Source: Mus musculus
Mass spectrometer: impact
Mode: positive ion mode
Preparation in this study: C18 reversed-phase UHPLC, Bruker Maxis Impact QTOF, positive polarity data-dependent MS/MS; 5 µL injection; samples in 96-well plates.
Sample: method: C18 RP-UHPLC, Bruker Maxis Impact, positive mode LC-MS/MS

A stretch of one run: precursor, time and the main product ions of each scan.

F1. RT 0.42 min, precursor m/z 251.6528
70.066 / 38
84.045 / 34
98.060 / 87
125.070 / 238
167.118 / 276
175.119 / 67
194.129 / 40
195.113 / 999
196.116 / 83

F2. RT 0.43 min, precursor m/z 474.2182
86.097 / 257
129.102 / 109
132.102 / 999
133.104 / 119
145.047 / 85
148.059 / 61
201.003 / 51
216.133 / 45
233.093 / 60
254.158 / 96

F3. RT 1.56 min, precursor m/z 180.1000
91.053 / 55
103.053 / 531
104.057 / 90
105.032 / 242
120.080 / 999
121.062 / 80
121.081 / 87
124.038 / 60

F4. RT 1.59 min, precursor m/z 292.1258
84.079 / 120
91.052 / 86
110.072 / 131
118.060 / 71
120.078 / 420
129.099 / 162
130.064 / 119
130.085 / 99
132.079 / 149
136.074 / 414
144.079 / 137
146.059 / 490
147.107 / 79
159.090 / 183
170.058 / 70
188.068 / 999
189.070 / 107
204.132 / 114

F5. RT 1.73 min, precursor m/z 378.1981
72.080 / 38
116.068 / 178
117.075 / 43
136.074 / 999
137.077 / 102
235.142 / 91
279.132 / 52

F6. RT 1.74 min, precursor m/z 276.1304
110.070 / 42
118.065 / 74
130.064 / 108
132.079 / 64
144.077 / 188
146.058 / 397
147.061 / 42
159.090 / 143
170.058 / 109
188.068 / 999
189.070 / 80
201.043 / 35
205.096 / 54

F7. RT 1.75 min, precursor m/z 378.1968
72.081 / 48
116.068 / 269
136.073 / 999
137.079 / 136
235.141 / 164
236.145 / 43
279.130 / 70

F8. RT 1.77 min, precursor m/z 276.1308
118.063 / 80
130.065 / 61
132.079 / 76
143.070 / 41
144.078 / 219
146.058 / 702
147.061 / 57
159.088 / 132
170.057 / 74
188.068 / 999
189.070 / 80
205.095 / 44

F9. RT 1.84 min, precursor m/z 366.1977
72.082 / 63
103.052 / 46
120.079 / 999
121.082 / 147
130.049 / 72
219.145 / 176
220.148 / 34
249.120 / 82
267.130 / 82

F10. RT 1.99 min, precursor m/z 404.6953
86.094 / 129
110.069 / 999
111.072 / 126
115.084 / 115
120.078 / 323
129.100 / 138
155.091 / 659
186.082 / 110
221.101 / 113
226.114 / 134
249.095 / 324
266.121 / 715
267.122 / 109
287.121 / 126
288.106 / 342
305.132 / 343
323.140 / 726
324.135 / 120

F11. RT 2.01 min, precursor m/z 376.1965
84.079 / 237
86.096 / 265
106.048 / 109
120.078 / 458
129.099 / 999
130.104 / 67
136.071 / 117
165.099 / 154
216.095 / 140
217.077 / 84
222.122 / 157
234.105 / 73
240.130 / 238
258.142 / 111
276.128 / 122
304.159 / 93
364.141 / 70
369.188 / 66

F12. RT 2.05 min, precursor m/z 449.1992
104.051 / 482
110.071 / 226
116.068 / 615
129.099 / 124
130.084 / 519
141.064 / 169
157.094 / 247
175.105 / 635
178.131 / 77
185.088 / 999
186.090 / 90
199.104 / 102
203.099 / 482
223.152 / 169
240.128 / 96
247.106 / 224
251.146 / 108
316.126 / 132

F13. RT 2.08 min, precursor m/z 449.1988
70.065 / 106
104.051 / 493
110.067 / 224
116.068 / 779
129.102 / 109
130.084 / 697
141.063 / 312
157.095 / 339
173.124 / 94
175.105 / 884
178.131 / 144
185.088 / 999
203.099 / 510
223.151 / 181
247.108 / 403
316.130 / 133
361.195 / 100
391.189 / 106

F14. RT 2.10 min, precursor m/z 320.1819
70.065 / 162
84.079 / 247
91.053 / 92
115.084 / 108
119.046 / 176
129.100 / 371
136.073 / 999
155.115 / 120
175.116 / 271
181.130 / 150
182.129 / 94
183.145 / 98
226.114 / 92
227.098 / 107
268.136 / 126
286.147 / 127
299.201 / 184
303.170 / 132

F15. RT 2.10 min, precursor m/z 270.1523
84.079 / 364
86.097 / 56
91.054 / 41
103.052 / 300
115.048 / 33
120.078 / 999
121.081 / 107
129.099 / 415
130.085 / 189
147.109 / 52
197.159 / 33
209.089 / 51
218.144 / 58
226.113 / 40
244.128 / 31

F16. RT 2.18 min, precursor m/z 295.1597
91.053 / 140
119.047 / 192
136.073 / 999
137.076 / 78

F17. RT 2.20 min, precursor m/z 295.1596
91.053 / 143
119.047 / 196
136.073 / 999
137.076 / 75

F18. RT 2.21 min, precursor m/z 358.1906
70.064 / 486
86.095 / 70
102.053 / 82
132.100 / 273
197.125 / 436
199.103 / 999
200.104 / 69
225.120 / 30
227.097 / 332
243.129 / 531
244.131 / 59
261.138 / 51
358.192 / 64

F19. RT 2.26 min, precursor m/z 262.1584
70.065 / 144
84.079 / 251
86.095 / 298
98.060 / 56
103.051 / 174
104.050 / 38
110.068 / 64
116.067 / 215
120.078 / 999
127.084 / 111
129.099 / 260
130.084 / 41
147.108 / 65
155.086 / 42
157.132 / 77
175.088 / 56
226.148 / 37
240.165 / 104

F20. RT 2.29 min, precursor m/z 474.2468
72.080 / 268
102.053 / 216
132.099 / 382
169.093 / 459
186.120 / 338
197.088 / 439
197.124 / 509
199.067 / 278
214.114 / 880
216.093 / 696
226.077 / 265
243.128 / 999
244.088 / 701
277.113 / 174
298.134 / 240
326.129 / 223
341.129 / 174
343.154 / 270

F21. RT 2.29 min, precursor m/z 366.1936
84.043 / 257
84.079 / 176
86.095 / 186
102.054 / 115
129.099 / 999
130.102 / 85
132.100 / 190
195.107 / 91
197.123 / 70
210.156 / 125
222.117 / 76
238.150 / 86
240.129 / 477
241.130 / 88
309.150 / 76
321.186 / 189
339.197 / 182
357.207 / 99

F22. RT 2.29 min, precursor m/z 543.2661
70.064 / 41
115.084 / 86
143.115 / 103
148.056 / 34
198.120 / 182
226.115 / 499
227.118 / 69
241.075 / 82
258.103 / 310
259.088 / 245
276.113 / 205
277.117 / 44
356.138 / 198
357.140 / 43
373.164 / 999
374.167 / 193

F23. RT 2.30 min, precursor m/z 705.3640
182.125 / 264
183.109 / 443
200.135 / 974
228.129 / 725
272.119 / 348
311.165 / 339
312.149 / 584
329.176 / 549
343.155 / 273
398.197 / 300
478.241 / 329
482.216 / 380
499.241 / 400
553.252 / 267
570.279 / 328
588.287 / 294
687.353 / 469
705.364 / 999

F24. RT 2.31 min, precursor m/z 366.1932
84.043 / 178
84.079 / 230
86.095 / 196
102.053 / 148
129.099 / 999
130.102 / 94
132.099 / 142
139.083 / 70
195.109 / 83
197.124 / 88
210.155 / 117
222.119 / 98
240.129 / 387
256.159 / 73
292.124 / 69
309.151 / 71
321.185 / 140
339.194 / 174

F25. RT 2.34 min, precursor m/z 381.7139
84.079 / 149
86.095 / 699
101.069 / 114
105.063 / 196
129.100 / 420
130.084 / 204
136.072 / 138
147.107 / 195
155.116 / 116
173.124 / 999
174.126 / 145
198.081 / 179
201.118 / 313
216.091 / 213
216.128 / 143
234.141 / 508
344.184 / 134
345.170 / 241

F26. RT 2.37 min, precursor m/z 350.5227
70.064 / 260
84.043 / 621
84.079 / 130
86.095 / 348
101.068 / 137
102.053 / 134
110.069 / 999
129.100 / 212
130.047 / 410
148.056 / 204
155.090 / 324
231.119 / 679
241.076 / 166
254.144 / 169
266.118 / 278
293.216 / 145
323.140 / 160
325.204 / 151

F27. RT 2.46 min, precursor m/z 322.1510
84.079 / 124
103.052 / 146
120.078 / 999
121.081 / 116
129.099 / 174
130.082 / 117
136.073 / 51
147.111 / 78
157.058 / 64
262.134 / 86

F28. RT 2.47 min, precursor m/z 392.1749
70.064 / 136
102.052 / 71
120.077 / 418
121.081 / 89
129.100 / 185
175.084 / 179
203.079 / 114
217.130 / 91
226.151 / 168
230.143 / 74
245.108 / 999
246.113 / 105
255.131 / 78
258.138 / 120
275.200 / 183
323.202 / 75
343.228 / 89
372.252 / 216

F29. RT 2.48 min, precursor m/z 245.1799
70.066 / 56
83.058 / 45
86.094 / 999
87.098 / 49
110.069 / 674
111.070 / 56
162.099 / 80
166.058 / 62
207.121 / 85
217.104 / 46
235.112 / 101

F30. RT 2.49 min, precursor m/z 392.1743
70.063 / 204
84.079 / 66
86.094 / 142
120.077 / 392
129.099 / 238
130.066 / 119
147.109 / 55
148.055 / 58
175.086 / 103
182.124 / 68
183.112 / 69
203.079 / 69
226.147 / 147
245.108 / 999
246.109 / 117
275.201 / 145
341.211 / 64
372.255 / 160

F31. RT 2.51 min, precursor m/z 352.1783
86.094 / 487
110.067 / 45
119.050 / 62
123.041 / 140
136.071 / 999
137.076 / 113
143.114 / 167
147.041 / 117
150.056 / 46
165.051 / 672
171.111 / 56
182.077 / 894
183.082 / 76
193.092 / 315
194.096 / 70
237.084 / 59
239.097 / 302
268.109 / 58

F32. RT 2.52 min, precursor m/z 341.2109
70.065 / 479
84.079 / 191
86.094 / 193
110.069 / 178
115.084 / 466
129.099 / 549
130.082 / 294
147.107 / 280
169.130 / 999
197.125 / 198
198.118 / 481
226.114 / 608
239.144 / 172
240.130 / 330
257.154 / 657
258.138 / 865
275.162 / 315
337.176 / 373

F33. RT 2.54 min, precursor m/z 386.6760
70.064 / 55
115.084 / 55
119.046 / 59
123.040 / 75
136.072 / 727
137.075 / 76
157.093 / 91
165.050 / 191
182.078 / 77
185.090 / 114
209.098 / 110
227.108 / 999
228.110 / 114
244.134 / 568
245.136 / 75
275.145 / 52
379.201 / 225
380.202 / 63

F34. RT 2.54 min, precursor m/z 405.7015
84.080 / 54
91.052 / 83
119.046 / 133
120.077 / 97
129.098 / 231
130.045 / 82
136.072 / 999
137.074 / 112
147.041 / 108
147.073 / 180
181.093 / 100
222.119 / 61
227.096 / 95
239.145 / 75
240.128 / 98
244.123 / 397
245.125 / 55
304.157 / 45

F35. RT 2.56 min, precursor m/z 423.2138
84.043 / 185
86.095 / 890
101.069 / 153
131.114 / 999
136.072 / 534
152.103 / 150
165.050 / 284
182.077 / 593
183.079 / 89
208.092 / 365
225.117 / 169
242.145 / 205
246.118 / 99
247.102 / 523
248.102 / 94
292.122 / 969
293.107 / 568
310.133 / 112

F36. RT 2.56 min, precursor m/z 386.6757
70.064 / 101
115.084 / 83
119.047 / 101
123.041 / 86
136.072 / 789
137.075 / 68
147.041 / 61
157.093 / 72
165.050 / 229
182.077 / 88
185.088 / 134
209.099 / 127
227.108 / 999
228.110 / 120
244.134 / 590
245.139 / 74
379.200 / 302
380.200 / 78

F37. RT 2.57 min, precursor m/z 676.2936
84.042 / 157
102.053 / 484
136.072 / 673
165.050 / 353
182.076 / 999
183.109 / 204
201.118 / 633
229.112 / 287
231.092 / 185
241.076 / 238
244.087 / 145
247.101 / 308
259.085 / 192
293.106 / 666
294.109 / 188
311.117 / 185
484.275 / 209
669.349 / 149

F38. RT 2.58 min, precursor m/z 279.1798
70.064 / 95
72.080 / 32
84.043 / 38
84.079 / 255
86.095 / 58
116.067 / 244
129.098 / 999
130.102 / 56
183.144 / 37
210.155 / 61
212.135 / 48
230.144 / 92
256.158 / 72

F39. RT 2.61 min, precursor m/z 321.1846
70.064 / 120
84.079 / 380
86.094 / 59
110.068 / 999
111.071 / 77
120.078 / 115
129.098 / 54
166.057 / 227
176.113 / 59
178.129 / 121
190.130 / 52
197.160 / 61
223.150 / 116
233.133 / 69
234.117 / 131
235.113 / 76
251.143 / 136
263.132 / 211

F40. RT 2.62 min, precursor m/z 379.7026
86.095 / 282
87.054 / 163
102.053 / 196
116.067 / 149
136.034 / 141
139.047 / 142
157.056 / 201
158.087 / 230
171.071 / 156
175.114 / 999
176.115 / 170
183.108 / 150
199.066 / 167
200.135 / 303
244.086 / 139
271.169 / 279
288.197 / 691
289.200 / 139

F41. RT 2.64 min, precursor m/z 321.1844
70.064 / 131
84.079 / 422
95.058 / 38
110.068 / 999
111.071 / 74
120.078 / 135
129.098 / 51
166.056 / 260
176.114 / 75
178.129 / 126
197.160 / 67
223.150 / 113
233.134 / 75
234.118 / 139
235.114 / 73
251.143 / 119
263.132 / 188
279.139 / 38

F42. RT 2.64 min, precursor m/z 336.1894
70.064 / 116
86.094 / 122
115.052 / 103
120.076 / 199
129.099 / 124
130.061 / 287
130.082 / 140
131.114 / 102
132.077 / 622
142.061 / 225
144.075 / 189
147.109 / 202
159.087 / 889
160.090 / 96
170.056 / 999
171.059 / 95
181.092 / 148
244.158 / 289

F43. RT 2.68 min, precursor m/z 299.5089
70.064 / 89
84.042 / 69
84.079 / 134
86.095 / 45
98.057 / 47
103.051 / 158
112.084 / 102
120.077 / 999
121.080 / 106
129.099 / 173
140.078 / 44
147.108 / 72
157.104 / 73
166.082 / 90
185.098 / 63
228.096 / 70
287.142 / 340
288.145 / 51

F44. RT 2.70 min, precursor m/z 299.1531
70.064 / 48
84.042 / 37
103.051 / 171
112.084 / 76
115.083 / 35
120.077 / 999
121.081 / 99
140.077 / 38
157.104 / 69
166.082 / 49
185.099 / 41
228.095 / 47
245.122 / 42
286.143 / 30
287.143 / 195

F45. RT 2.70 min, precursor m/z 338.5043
70.064 / 172
84.079 / 213
110.068 / 999
111.070 / 64
120.077 / 243
129.098 / 318
130.082 / 227
147.109 / 290
155.088 / 65
168.109 / 85
217.126 / 108
226.122 / 71
226.149 / 78
240.122 / 77
244.158 / 445
249.128 / 66
266.153 / 144
313.179 / 84

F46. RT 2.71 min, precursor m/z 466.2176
86.094 / 219
87.053 / 68
136.072 / 285
143.113 / 999
144.116 / 94
165.050 / 159
171.108 / 290
182.077 / 138
191.075 / 99
216.060 / 336
217.061 / 70
237.079 / 292
250.113 / 125
262.063 / 392
263.066 / 75
279.090 / 184
286.132 / 77
296.116 / 93

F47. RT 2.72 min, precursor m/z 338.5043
70.064 / 192
84.079 / 201
110.068 / 999
120.077 / 283
129.098 / 246
130.049 / 65
130.083 / 172
136.071 / 65
147.073 / 70
147.109 / 219
155.088 / 63
217.127 / 97
244.123 / 80
244.158 / 358
248.144 / 71
249.128 / 66
266.153 / 96
303.167 / 87

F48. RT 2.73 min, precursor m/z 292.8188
70.064 / 429
84.079 / 812
103.053 / 100
120.077 / 999
129.098 / 876
130.082 / 277
136.072 / 76
147.107 / 327
168.094 / 106
181.130 / 81
213.118 / 111
223.100 / 60
226.147 / 76
240.126 / 344
241.110 / 130
244.159 / 286
258.138 / 134
284.151 / 58

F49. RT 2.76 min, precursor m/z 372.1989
70.064 / 271
84.079 / 333
86.094 / 262
125.067 / 331
129.099 / 999
130.061 / 609
130.082 / 252
138.051 / 456
147.109 / 428
155.077 / 343
159.087 / 709
170.055 / 225
181.092 / 256
244.158 / 666
256.136 / 747
284.131 / 696
354.204 / 259
355.190 / 387

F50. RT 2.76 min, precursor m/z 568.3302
70.065 / 38
115.083 / 82
129.098 / 60
169.127 / 155
170.131 / 35
197.123 / 102
198.118 / 168
226.112 / 339
227.113 / 57
244.122 / 49
257.153 / 117
258.138 / 150
275.165 / 147
337.182 / 116
372.214 / 999
373.215 / 197
374.221 / 33
568.329 / 257

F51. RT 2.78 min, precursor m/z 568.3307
86.094 / 105
129.098 / 135
147.072 / 241
169.130 / 110
198.118 / 155
199.173 / 348
201.118 / 113
226.113 / 267
227.169 / 368
248.117 / 415
257.156 / 108
258.138 / 175
275.163 / 198
347.184 / 126
372.213 / 999
373.218 / 251
427.281 / 87
568.330 / 222

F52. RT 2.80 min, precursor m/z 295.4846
70.064 / 206
84.043 / 192
84.079 / 337
86.094 / 93
103.051 / 111
110.068 / 999
111.070 / 50
120.077 / 537
121.079 / 58
129.098 / 569
130.101 / 65
176.113 / 335
178.127 / 52
181.056 / 84
209.086 / 66
226.112 / 161
234.118 / 69
263.131 / 52

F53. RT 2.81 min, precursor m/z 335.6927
70.064 / 170
86.094 / 175
98.058 / 81
104.050 / 101
120.077 / 208
127.083 / 70
129.098 / 182
130.064 / 231
136.071 / 160
144.097 / 372
157.129 / 92
161.124 / 480
175.084 / 172
240.162 / 175
258.174 / 999
259.178 / 107
268.158 / 69
292.171 / 80

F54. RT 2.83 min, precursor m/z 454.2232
84.043 / 128
110.068 / 736
115.083 / 178
118.082 / 132
155.088 / 513
183.107 / 250
186.082 / 152
226.112 / 214
229.112 / 229
249.091 / 265
266.118 / 731
288.101 / 197
305.127 / 318
323.138 / 780
324.141 / 155
408.223 / 476
436.218 / 999
437.221 / 274

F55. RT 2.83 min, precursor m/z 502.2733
84.042 / 100
86.094 / 219
101.068 / 169
102.052 / 123
129.063 / 131
132.098 / 234
147.072 / 82
173.123 / 117
197.123 / 364
215.133 / 476
240.091 / 232
242.143 / 802
243.127 / 999
244.130 / 134
258.101 / 104
260.153 / 260
354.156 / 98
371.182 / 147

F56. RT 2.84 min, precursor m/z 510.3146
70.064 / 36
72.079 / 35
116.067 / 86
129.099 / 48
171.144 / 227
197.122 / 36
199.139 / 231
200.138 / 30
213.117 / 999
214.120 / 123
312.182 / 33

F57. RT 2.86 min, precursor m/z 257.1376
70.064 / 82
83.059 / 45
86.094 / 122
93.042 / 56
103.052 / 42
110.068 / 999
111.070 / 43
120.077 / 208
166.056 / 80
178.130 / 65
234.117 / 36
235.112 / 109

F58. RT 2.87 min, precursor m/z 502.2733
84.043 / 156
86.095 / 330
101.068 / 181
102.052 / 172
110.068 / 185
129.062 / 160
129.098 / 176
132.098 / 274
173.123 / 841
197.123 / 381
201.117 / 389
215.132 / 566
233.142 / 148
240.092 / 191
242.142 / 821
243.127 / 999
244.128 / 140
260.151 / 191

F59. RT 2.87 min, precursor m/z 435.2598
86.095 / 207
110.070 / 74
112.084 / 138
115.085 / 93
120.077 / 153
129.098 / 85
156.111 / 115
158.088 / 95
175.115 / 353
253.158 / 455
263.125 / 68
270.183 / 93
288.194 / 999
289.198 / 135
305.152 / 318
306.156 / 75
322.179 / 125
435.259 / 701

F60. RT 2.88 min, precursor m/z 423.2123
119.046 / 61
132.098 / 65
136.071 / 999
137.075 / 109
147.040 / 63
181.092 / 202
197.123 / 79
202.080 / 46
242.143 / 159
243.128 / 88
258.069 / 37
292.121 / 32

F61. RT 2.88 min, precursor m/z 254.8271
84.079 / 453
86.094 / 163
88.037 / 53
91.052 / 109
103.051 / 158
110.067 / 190
120.077 / 999
121.081 / 77
129.099 / 381
130.061 / 183
130.082 / 125
139.084 / 40
141.098 / 41
144.075 / 35
147.108 / 74
172.071 / 76
175.082 / 92
200.064 / 38

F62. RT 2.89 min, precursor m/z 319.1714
84.079 / 88
86.093 / 32
103.051 / 170
120.077 / 999
121.080 / 82
129.098 / 308
130.082 / 48
147.110 / 42
218.143 / 37
226.113 / 47

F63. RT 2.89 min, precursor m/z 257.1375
70.027 / 32
84.079 / 522
86.095 / 237
87.054 / 39
91.052 / 115
103.051 / 167
110.069 / 201
120.077 / 999
121.080 / 94
129.098 / 417
130.062 / 163
130.082 / 123
141.098 / 36
144.075 / 56
147.108 / 53
172.072 / 75
175.081 / 82

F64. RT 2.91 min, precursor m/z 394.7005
84.042 / 314
86.094 / 375
102.052 / 302
112.083 / 258
132.098 / 370
157.104 / 179
197.123 / 271
199.102 / 223
227.097 / 179
241.123 / 999
242.125 / 135
243.127 / 233
258.149 / 505
269.117 / 371
286.143 / 782
287.146 / 133
371.230 / 737
372.232 / 157

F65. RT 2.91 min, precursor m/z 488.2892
84.079 / 134
129.098 / 999
130.101 / 73
136.071 / 75
169.129 / 90
175.114 / 215
185.160 / 63
212.134 / 63
230.143 / 255
233.121 / 298
235.136 / 81
256.158 / 124
257.154 / 163
261.117 / 264
311.199 / 72
329.209 / 195
360.182 / 66
420.213 / 73

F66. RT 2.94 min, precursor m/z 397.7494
70.064 / 205
72.079 / 144
86.094 / 315
115.083 / 289
129.098 / 183
144.097 / 309
161.124 / 227
169.129 / 528
185.159 / 463
197.123 / 190
198.118 / 417
226.112 / 698
271.169 / 534
272.153 / 828
289.178 / 268
351.192 / 265
386.229 / 999
387.231 / 212

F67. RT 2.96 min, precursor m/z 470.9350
86.094 / 260
105.063 / 151
115.083 / 118
129.098 / 557
169.128 / 140
173.123 / 999
174.126 / 120
198.118 / 229
201.117 / 156
216.091 / 249
216.128 / 242
226.112 / 349
257.153 / 198
258.138 / 292
275.163 / 165
337.176 / 151
372.213 / 653
373.217 / 143

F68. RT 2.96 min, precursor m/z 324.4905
70.064 / 55
86.094 / 49
93.042 / 36
103.051 / 100
110.068 / 999
111.070 / 90
120.077 / 656
121.080 / 49
138.062 / 39
162.097 / 96
166.056 / 149
166.081 / 95
207.117 / 427
208.119 / 46
217.102 / 170
235.112 / 576
236.114 / 89
244.158 / 53

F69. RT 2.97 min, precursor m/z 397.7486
70.064 / 455
86.094 / 306
115.083 / 307
129.098 / 246
144.100 / 289
161.122 / 210
169.129 / 496
171.108 / 153
185.160 / 418
197.122 / 228
198.118 / 504
226.112 / 735
271.170 / 605
272.152 / 661
289.178 / 294
351.196 / 291
386.228 / 999
387.227 / 200

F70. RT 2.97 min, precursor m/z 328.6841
70.063 / 207
84.079 / 96
86.094 / 186
104.050 / 209
120.076 / 105
126.053 / 69
127.081 / 89
129.098 / 211
130.064 / 181
130.080 / 127
147.108 / 308
157.129 / 96
175.084 / 273
203.078 / 89
226.147 / 155
240.163 / 110
244.158 / 999
245.162 / 145

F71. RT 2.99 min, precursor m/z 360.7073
70.064 / 169
84.078 / 195
86.094 / 77
129.098 / 999
130.101 / 70
136.071 / 230
165.049 / 99
181.128 / 77
210.153 / 123
212.133 / 99
230.143 / 351
254.142 / 106
256.157 / 207
270.172 / 87
279.125 / 181
294.171 / 60
311.198 / 121
329.208 / 304

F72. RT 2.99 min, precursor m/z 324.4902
70.064 / 42
86.094 / 51
93.042 / 31
103.051 / 83
110.068 / 999
111.071 / 74
120.077 / 590
121.080 / 67
138.061 / 35
162.098 / 107
166.056 / 107
166.081 / 75
207.117 / 353
208.121 / 47
217.101 / 146
235.111 / 506
236.114 / 61
244.157 / 38

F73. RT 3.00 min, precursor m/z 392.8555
70.063 / 125
84.079 / 201
110.067 / 999
120.077 / 254
129.098 / 753
136.071 / 140
155.083 / 98
168.108 / 75
182.104 / 68
217.126 / 108
226.124 / 96
226.147 / 236
248.143 / 86
266.153 / 166
293.141 / 94
310.166 / 191
341.170 / 74
377.182 / 176

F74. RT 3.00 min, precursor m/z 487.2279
110.068 / 107
119.045 / 96
120.077 / 62
129.098 / 137
136.071 / 999
137.075 / 122
147.039 / 105
181.091 / 150
182.076 / 68
226.111 / 125
235.112 / 116
239.143 / 68
240.127 / 76
292.120 / 135
293.107 / 71
354.156 / 70
390.154 / 118
407.180 / 139
